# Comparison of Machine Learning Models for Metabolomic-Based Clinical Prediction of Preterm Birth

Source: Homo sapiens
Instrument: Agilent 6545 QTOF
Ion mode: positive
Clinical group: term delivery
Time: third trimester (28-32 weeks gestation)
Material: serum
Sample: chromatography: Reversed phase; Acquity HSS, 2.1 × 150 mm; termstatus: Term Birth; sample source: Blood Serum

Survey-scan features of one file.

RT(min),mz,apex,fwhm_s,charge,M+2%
5.20,313.125,1.1e3,4,-,-
5.20,224.126,8.0e2,4,-,-
5.20,224.185,4.7e2,7,-,-
5.20,406.215,6.3e2,3,-,-
5.21,131.085,9.2e2,4,-,-
5.21,430.300,4.8e2,6,-,-
5.21,267.157,1.4e3,3,-,-
5.21,405.208,1.1e3,8,-,-
5.21,553.318,5.5e2,5,-,-
5.21,959.566,4.2e2,11,-,-
5.22,188.084,1.5e3,3,-,-
5.22,210.111,6.5e2,3,-,-
5.22,249.133,4.9e2,4,-,-
5.22,317.193,2.7e3,9,1,-
5.22,263.125,5.1e2,7,-,-
5.23,135.044,7.3e2,4,-,-
5.23,172.073,6.0e2,2,-,-
5.24,167.107,9.5e2,5,-,-
5.25,123.057,1.3e3,8,-,-
5.25,131.106,4.8e2,7,-,-
5.25,234.133,4.1e2,3,-,-
5.25,255.120,1.9e3,4,-,-
5.25,208.131,7.7e2,7,-,-
5.26,207.159,2.6e3,10,-,-
5.26,173.081,9.7e2,4,-,-
5.26,455.187,6.8e2,3,-,-
5.26,720.765,4.0e2,2,-,-
5.26,403.193,9.4e2,3,-,-
5.26,148.544,6.1e2,3,-,-
5.27,283.115,2.0e3,4,-,-
5.27,243.120,1.8e3,4,-,-
5.27,130.122,1.4e3,3,-,-
5.27,709.774,6.3e2,3,2,-
5.27,670.993,5.9e2,4,3,-
5.27,717.757,4.2e2,3,-,-
5.27,135.080,3.9e2,7,-,-
5.29,227.088,2.2e3,4,-,-
5.30,321.130,2.4e3,7,1,-
5.30,386.241,8.4e2,5,-,-
5.30,497.308,5.8e2,7,-,-
5.30,383.203,1.1e3,5,-,-
5.30,295.151,8.1e2,12,-,-
5.30,172.133,5.1e2,4,-,-
5.31,353.120,6.1e2,4,-,-
5.31,119.960,4.1e2,40,-,-
5.32,261.110,2.5e3,3,1,-
5.32,429.172,1.3e3,4,-,-
5.32,699.281,4.3e2,5,-,-
5.32,237.110,2.0e3,6,-,-
5.32,331.171,6.0e2,15,-,-
5.33,327.140,1.4e3,4,-,-
5.33,225.146,4.6e2,6,-,-
5.34,479.281,2.7e3,7,1,-
5.34,245.114,1.8e3,4,-,-
5.34,167.107,1.1e3,4,-,-
5.35,223.094,2.0e3,8,-,-
5.35,231.022,9.7e2,4,-,-
5.35,450.241,6.1e2,3,-,-
5.35,101.949,4.5e2,20,-,-
5.35,271.078,2.3e3,4,-,-
5.35,186.149,5.8e2,4,-,-
5.36,221.115,1.8e3,5,-,-
5.36,191.068,6.2e2,4,-,-
5.36,200.128,4.4e2,3,-,-
5.36,195.099,4.3e2,4,-,-
5.37,285.131,2.1e3,6,1,-
5.37,265.104,1.1e3,6,-,-
5.37,449.234,8.0e2,7,-,-
5.37,171.049,4.3e2,4,-,-
5.37,719.445,4.2e2,2,-,-
5.37,608.376,4.0e2,5,-,-
5.38,215.065,1.4e3,6,-,-
5.38,209.048,5.1e2,11,-,-
5.38,163.073,4.6e2,2,-,-
5.39,362.222,7.4e2,9,-,-
5.39,291.120,4.5e2,14,-,-
5.40,447.219,1.0e3,3,-,-
5.40,218.211,1.3e3,3,-,-
5.41,241.140,4.1e2,6,-,-
5.41,125.541,9.4e2,12,-,-
5.42,197.117,1.8e3,3,-,-
5.42,652.722,6.5e2,3,2,-
5.42,438.801,6.3e2,4,-,-
5.43,523.307,1.4e3,8,1,-
5.43,641.732,8.1e2,3,2,-
5.43,646.710,1.3e3,3,2,-
5.43,657.699,9.4e2,4,2,-
5.43,649.714,6.3e2,4,2,-
5.43,197.079,6.1e2,9,-,-
5.44,439.135,4.3e2,2,-,-
5.45,144.982,2.2e3,158,-,-
5.45,153.091,6.7e2,13,-,-
5.45,493.260,7.1e2,6,-,-
5.45,247.086,6.8e2,4,-,-
5.46,107.070,6.1e2,4,-,-
5.46,233.115,4.9e2,7,-,-
5.46,121.556,5.8e2,3,-,-
5.46,101.043,5.4e2,4,-,-
5.47,283.114,4.7e2,10,-,-
5.48,241.104,8.0e2,15,-,-
5.48,359.007,7.8e2,3,-,-
5.48,312.177,4.7e2,3,-,-
5.48,241.204,1.6e3,4,2,-
5.48,123.080,8.8e2,6,-,-
5.48,391.034,5.8e2,2,-,-
5.50,191.068,2.5e3,4,-,-
5.50,386.240,4.2e2,3,-,-
5.50,279.120,1.6e3,10,-,-
5.51,235.094,1.3e3,3,-,-
5.51,283.150,1.2e3,5,-,-
5.51,273.168,1.0e3,4,-,-
5.51,125.095,6.2e2,5,-,-
5.51,400.289,3.9e2,7,-,-
5.51,227.059,2.4e3,4,-,-
5.51,245.070,1.1e3,4,-,-
5.51,421.180,5.9e2,2,-,-
5.51,160.056,5.1e2,4,-,-
5.52,208.086,1.5e3,2,-,-
5.52,284.057,1.4e3,3,-,-
5.52,415.163,9.0e2,3,-,-
5.52,491.244,7.9e2,3,-,-
5.52,135.048,5.8e2,5,-,-
5.52,243.031,5.4e2,3,-,-
5.52,180.033,4.9e2,3,-,-
5.52,327.140,4.3e2,2,-,-
5.52,171.101,1.8e3,3,-,-
5.52,309.166,1.5e3,7,1,-
5.52,157.017,6.1e2,4,-,-
5.52,139.006,4.4e2,3,-,-
5.52,194.115,4.0e2,4,-,-
5.53,309.130,1.3e3,4,-,-
5.53,155.060,4.0e2,4,-,-
5.53,406.248,1.0e3,10,-,-
5.53,345.187,6.5e2,10,-,-
5.53,272.154,6.2e2,9,-,-
5.54,567.333,9.1e2,6,-,-
5.54,127.073,4.2e2,25,-,-
5.54,215.127,6.8e2,5,-,-
5.54,277.103,5.2e2,6,-,-
5.56,497.308,5.6e2,5,-,-
5.56,299.182,4.0e2,6,-,-
5.57,329.156,1.3e3,12,-,-
5.57,375.198,6.6e2,10,-,-
5.57,241.141,4.8e2,8,-,-
5.57,176.105,6.3e2,2,-,-
5.58,179.002,2.1e3,3,-,-
5.58,355.135,6.1e2,12,-,-
5.58,305.099,5.3e2,2,-,-
5.58,91.006,4.2e2,16,-,-
5.58,160.991,9.4e2,3,-,-
5.58,206.115,6.2e2,4,-,-
5.58,101.949,4.0e2,12,-,-
5.59,241.068,2.2e3,3,-,-
5.59,235.154,8.7e2,6,-,-
5.59,101.060,7.9e2,6,-,-
5.59,565.196,5.6e2,5,-,-
5.59,202.017,5.0e2,3,-,-
5.59,217.990,1.2e3,3,-,-
5.59,563.198,1.0e3,4,-,-
5.59,234.992,5.8e2,4,-,-
5.59,197.012,5.5e2,4,-,-
5.60,223.130,1.9e3,9,1,-
5.60,197.115,8.8e2,5,-,-
5.61,249.109,2.3e3,10,1,-
5.61,281.099,1.1e3,4,-,-
5.62,271.115,9.7e2,5,-,-
5.62,155.107,3.9e2,4,-,-
5.62,221.078,1.9e3,4,-,-
5.62,285.166,1.8e3,3,-,-
5.62,299.146,6.2e2,9,-,-
5.63,217.081,9.7e2,6,-,-
5.63,450.274,9.3e2,9,-,-
5.63,109.101,6.0e2,10,-,-
5.63,535.270,5.7e2,3,-,-
5.63,295.114,4.0e2,6,-,-
5.63,135.554,1.9e3,4,-,-
5.63,213.110,1.8e3,6,-,-
5.63,275.080,1.6e3,3,-,-
5.63,208.130,1.4e3,8,-,-
5.63,210.102,1.0e3,2,-,-
5.63,126.549,4.9e2,9,-,-
5.63,238.142,4.7e2,3,-,-
5.64,188.000,8.4e2,3,-,-
5.64,611.360,6.5e2,6,-,-
5.64,161.065,5.5e2,2,-,-
5.64,444.315,5.3e2,8,-,-
5.64,292.070,4.6e2,3,-,-
5.64,172.028,4.6e2,3,-,-
5.64,131.001,1.4e3,3,-,-
5.64,191.128,5.0e2,3,-,-
5.64,123.080,4.8e2,12,-,-
5.65,99.080,5.2e2,3,-,-
5.65,162.091,4.5e2,3,-,-
5.65,189.089,4.1e2,2,-,-
5.66,307.151,1.6e3,6,-,-
5.66,303.119,8.5e2,4,-,-
5.66,488.282,6.5e2,4,-,-
5.66,305.099,3.9e2,4,-,-
5.66,265.140,1.5e3,5,-,-
5.66,419.224,7.5e2,9,-,-
